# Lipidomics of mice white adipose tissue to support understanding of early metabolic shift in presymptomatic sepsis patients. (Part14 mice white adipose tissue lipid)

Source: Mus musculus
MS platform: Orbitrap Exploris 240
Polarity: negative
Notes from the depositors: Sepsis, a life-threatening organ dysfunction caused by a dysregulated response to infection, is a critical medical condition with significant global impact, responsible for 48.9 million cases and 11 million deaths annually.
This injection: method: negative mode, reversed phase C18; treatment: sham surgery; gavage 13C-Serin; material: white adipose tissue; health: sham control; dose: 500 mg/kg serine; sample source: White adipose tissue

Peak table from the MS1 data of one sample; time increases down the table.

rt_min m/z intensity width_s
6.35 639.128 9.3e5 6
6.35 1367.348 6.6e5 5
6.35 816.069 3.2e5 4
6.35 773.205 3.0e5 7
6.35 339.200 2.7e5 22
6.35 742.154 2.5e5 6
6.35 868.048 2.1e5 6
6.36 810.035 1.2e6 6
6.36 768.188 4.4e5 6
6.36 930.501 3.7e5 8
6.36 878.077 2.6e5 6
6.36 299.002 2.4e5 17
6.36 567.088 2.2e5 6
6.37 809.037 8.4e5 6
6.37 755.174 8.1e5 7
6.37 417.071 3.3e5 6
6.37 843.148 2.6e5 3
6.37 771.517 2.4e5 12
6.37 771.146 2.2e5 5
6.37 754.178 2.1e5 6
6.38 962.073 5.9e5 14
6.38 758.497 3.4e5 8
6.38 869.535 3.2e5 6
6.38 954.049 3.1e5 4
6.38 952.051 3.1e5 6
6.38 849.112 3.0e5 5
6.38 817.075 2.5e5 3
6.38 1038.079 2.4e5 5
6.38 803.554 2.4e5 9
6.38 939.520 2.4e5 7
6.39 933.129 3.6e5 5
6.39 655.068 2.1e5 5
6.39 998.490 1.9e5 3
6.40 803.104 7.7e5 7
6.40 1008.148 3.9e5 6
6.40 1007.148 3.9e5 6
6.40 855.132 3.3e5 3
6.40 880.155 2.5e5 5
6.40 853.134 2.4e5 6
6.41 735.537 3.8e5 30
